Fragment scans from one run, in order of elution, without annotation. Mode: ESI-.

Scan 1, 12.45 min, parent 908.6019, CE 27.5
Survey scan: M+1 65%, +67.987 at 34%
VS over 60%: m/z 91.9756 112.9872
S 25 to 60%: m/z 331.2661
M 5 to 25%: m/z 122.9205 252.7169 309.2813 537.4518 868.0263

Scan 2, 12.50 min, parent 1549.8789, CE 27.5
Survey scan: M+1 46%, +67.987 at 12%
VS over 60%: m/z 1481.8892
S 25 to 60%: m/z 306.0839 328.0659
M 5 to 25%: m/z 158.0476 169.4093 182.4961 303.2332 363.0171 470.6701 505.0506 544.4639 1174.8250 1480.8966 1482.9176
W up to 5%: m/z 113.0260 130.1650 154.0524

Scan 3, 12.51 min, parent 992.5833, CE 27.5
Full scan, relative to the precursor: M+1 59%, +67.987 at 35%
VS over 60%: m/z 112.9872
M 5 to 25%: m/z 91.9771
W up to 5%: m/z 117.1575 132.1225 133.0184 139.8223 164.9991 210.9656 285.7928 298.6798 431.9450 837.7053 838.0410 876.6573

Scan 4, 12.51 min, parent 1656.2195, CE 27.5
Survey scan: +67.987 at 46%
VS over 60%: m/z 279.2329 305.2484
S 25 to 60%: m/z 784.5925 796.5878 1209.2092
M 5 to 25%: m/z 142.1641 148.3453 166.8233 187.4690 258.3955 280.2367 283.2639 297.2797 326.0178 917.9527 1317.1913

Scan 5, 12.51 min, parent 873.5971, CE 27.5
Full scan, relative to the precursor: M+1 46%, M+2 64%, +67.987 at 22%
VS over 60%: m/z 61.9882
M 5 to 25%: m/z 91.9778 106.9577 251.3059 271.9716 305.2485 317.3136 331.8587 446.2658 481.4430 873.5869

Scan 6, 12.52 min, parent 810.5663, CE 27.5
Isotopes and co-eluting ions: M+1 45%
VS over 60%: m/z 303.2343 305.2494
S 25 to 60%: m/z 91.9731 333.2803
M 5 to 25%: m/z 66.0023 609.0361

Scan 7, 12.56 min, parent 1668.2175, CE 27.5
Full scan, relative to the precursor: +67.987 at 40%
VS over 60%: m/z 305.2489
S 25 to 60%: m/z 283.2646
M 5 to 25%: m/z 284.2673 306.2517 508.3417 796.5876 797.5903
W up to 5%: m/z 509.3425

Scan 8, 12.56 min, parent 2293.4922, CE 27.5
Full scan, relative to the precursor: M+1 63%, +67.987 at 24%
VS over 60%: m/z 1480.8879
S 25 to 60%: m/z 306.0832 1481.8978
M 5 to 25%: m/z 158.0472 646.6166 970.7231 1158.2816 1173.7969 1174.7979 2091.2078
W up to 5%: m/z 186.0412 208.1126 250.5405 262.0947 345.9514 371.6055 817.4658 1657.5798

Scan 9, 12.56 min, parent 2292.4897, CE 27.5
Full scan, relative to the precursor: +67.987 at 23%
VS over 60%: m/z 1480.8854
S 25 to 60%: m/z 306.0833
M 5 to 25%: m/z 161.3992 164.5495 165.3277 171.7632 210.8002 212.1310 214.1717 219.6825 646.6105 648.3662 854.9269 970.7277 1173.7958 1524.1897

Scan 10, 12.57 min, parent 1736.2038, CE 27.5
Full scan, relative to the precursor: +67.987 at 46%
VS over 60%: m/z 305.2498
S 25 to 60%: m/z 168.8728 186.8203 194.2399 220.8711 228.4473 240.0045 244.0611 270.9123 324.3927 334.9789 422.1395 763.3569 1219.6763
M 5 to 25%: m/z 119.5312 123.7966 130.6562 144.8230 163.4921 189.1839

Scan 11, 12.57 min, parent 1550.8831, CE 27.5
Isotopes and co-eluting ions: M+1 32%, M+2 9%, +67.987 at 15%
VS over 60%: m/z 1482.9131
S 25 to 60%: m/z 306.0830 1175.7833 1481.8923
M 5 to 25%: m/z 133.7178 159.8314 170.5342 175.4832 247.4291 262.0933 283.4774 302.6171 307.0859 319.4113 328.0657 381.4161 623.1709 761.3063 1107.5007 1315.3938

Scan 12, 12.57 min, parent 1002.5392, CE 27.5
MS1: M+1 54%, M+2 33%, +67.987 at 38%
VS over 60%: m/z 91.9778 146.9400
S 25 to 60%: m/z 91.9716 140.0285 150.8251 364.6703 681.1954 949.3022

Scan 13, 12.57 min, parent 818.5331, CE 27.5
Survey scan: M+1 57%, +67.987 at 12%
VS over 60%: m/z 303.2335
S 25 to 60%: m/z 91.9766
M 5 to 25%: m/z 61.0687 84.9110 119.8721 153.1299 269.2503 281.2491 349.7065 464.3092 579.5996 686.6903

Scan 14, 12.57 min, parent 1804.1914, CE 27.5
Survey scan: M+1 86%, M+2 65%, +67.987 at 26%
VS over 60%: m/z 192.5672 231.1764 260.4466 436.5399 475.5281 859.7905 950.7452 987.1165
S 25 to 60%: m/z 134.4284 150.6141 220.0465 230.4065 261.8594 261.8861 348.4995

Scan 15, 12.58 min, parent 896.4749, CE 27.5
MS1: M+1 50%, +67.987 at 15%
VS over 60%: m/z 91.9759
S 25 to 60%: m/z 169.0957 331.2657
M 5 to 25%: m/z 76.9386 144.8291 393.1609 686.5179 786.9646

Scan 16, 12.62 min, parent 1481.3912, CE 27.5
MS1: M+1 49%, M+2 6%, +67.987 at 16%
VS over 60%: m/z 306.0833
M 5 to 25%: m/z 113.0260 116.0366 143.0360 154.0524 158.0469 186.0416 218.0679 262.0933 307.0866 646.6141 970.7201 1173.7991 1174.8013
W up to 5%: m/z 119.0364 142.0524 161.0462 179.0571 202.0730

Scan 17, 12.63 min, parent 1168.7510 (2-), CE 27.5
VS over 60%: m/z 305.2487
S 25 to 60%: m/z 167.3858 184.5478 342.2354 433.4255 446.7405 514.9590 885.0309 2315.8821

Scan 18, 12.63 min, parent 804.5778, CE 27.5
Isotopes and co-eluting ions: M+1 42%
VS over 60%: m/z 281.2487
S 25 to 60%: m/z 255.2338
M 5 to 25%: m/z 91.9722 91.9787 175.8262 176.9535 326.0463 342.1483 396.8614 748.1266

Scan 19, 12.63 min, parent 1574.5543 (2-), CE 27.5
VS over 60%: m/z 305.2484 1480.8838 1481.9027
S 25 to 60%: m/z 283.2651 306.0843 796.5887 797.5947
M 5 to 25%: m/z 241.7354 258.1519 306.2516 449.2439 518.5299 1173.8134 1194.3925 1482.9066 2148.9705

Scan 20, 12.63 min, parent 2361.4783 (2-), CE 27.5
VS over 60%: m/z 1480.8915
S 25 to 60%: m/z 1481.8911
M 5 to 25%: m/z 392.2474 551.0432 623.6133 646.1195 720.1857 868.1328 1174.7894 1226.7859 1506.2765 1590.2133 2950.9868

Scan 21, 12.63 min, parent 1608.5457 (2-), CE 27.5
VS over 60%: m/z 1480.8979
S 25 to 60%: m/z 306.0837 506.8192 1173.7811 1481.8800 1618.5864 2018.3927 2410.4109 2411.2117 2572.2234 2797.0940
M 5 to 25%: m/z 282.5274 305.0675 502.5938 557.5543 590.2555 596.3271 620.8415 840.0765

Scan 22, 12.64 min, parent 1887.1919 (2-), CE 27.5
VS over 60%: m/z 1480.8887
S 25 to 60%: m/z 1481.8971
M 5 to 25%: m/z 279.6753 306.0817 351.1924 371.3182 442.4507 509.9745 532.2643 1153.7898 2568.3821

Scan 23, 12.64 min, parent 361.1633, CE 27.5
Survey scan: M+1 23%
VS over 60%: m/z 221.1545 236.1055
M 5 to 25%: m/z 51.0476 71.0141 82.9208 91.9722 91.9784 185.1891 186.0430 220.1474 221.1350 293.1770

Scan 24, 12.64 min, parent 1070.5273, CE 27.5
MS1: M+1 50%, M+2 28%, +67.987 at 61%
VS over 60%: m/z 91.9717 91.9780
S 25 to 60%: m/z 128.1651 146.9399 157.9014 316.8939 586.8530 610.9543 654.9647 976.5724
M 5 to 25%: m/z 122.8387

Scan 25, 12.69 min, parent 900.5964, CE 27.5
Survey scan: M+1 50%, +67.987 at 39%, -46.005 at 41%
VS over 60%: m/z 112.9871
S 25 to 60%: m/z 89.0252 91.9767
M 5 to 25%: m/z 68.0368 91.9715 200.0481 249.0506 305.2493 435.9500 498.3799

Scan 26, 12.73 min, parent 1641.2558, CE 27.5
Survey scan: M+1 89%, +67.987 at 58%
VS over 60%: m/z 769.6187
M 5 to 25%: m/z 121.0779 168.0439 210.9567 237.2977 742.4567 906.6903 1119.6322 1150.0964 1247.2061 1287.6310

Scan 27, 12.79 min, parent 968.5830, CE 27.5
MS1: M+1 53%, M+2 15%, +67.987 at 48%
VS over 60%: m/z 112.9872
S 25 to 60%: m/z 91.9747
W up to 5%: m/z 154.1734 180.9741 189.8848 282.2852 408.1270 411.3121 927.9836

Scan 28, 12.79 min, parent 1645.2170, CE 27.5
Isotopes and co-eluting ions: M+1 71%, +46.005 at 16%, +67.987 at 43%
VS over 60%: m/z 281.2490 305.2490
S 25 to 60%: m/z 283.2644 284.2678 306.2515
M 5 to 25%: m/z 230.4861 271.0058 282.2545 290.6990 449.6370 754.2395 764.5187 915.8640 951.9270 1568.7062

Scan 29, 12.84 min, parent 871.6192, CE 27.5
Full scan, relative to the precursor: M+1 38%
VS over 60%: m/z 91.9736 112.9876 305.2488
S 25 to 60%: m/z 306.2548 591.2255
M 5 to 25%: m/z 66.0791 69.0355 75.9730 110.8579

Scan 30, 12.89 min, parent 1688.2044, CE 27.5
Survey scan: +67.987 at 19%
VS over 60%: m/z 281.2494
M 5 to 25%: m/z 132.0939 133.1406 160.2841 197.1516 224.2593 230.3130 282.2526 283.2642 284.2671 331.3271 431.9372 660.3901 772.5800 1463.9359

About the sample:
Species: Mus musculus
Instrument: Thermo Q Exactive Orbitrap
Material: blood plasma
Medium: linoleic acid-enriched diet
Treatment: dimethyl fumarate
This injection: diet: LA; sample source: Plasma; chromatography: Reversed phase; Thermo Acclaim C30 (150 x 2.1mm,3um)
Dataset: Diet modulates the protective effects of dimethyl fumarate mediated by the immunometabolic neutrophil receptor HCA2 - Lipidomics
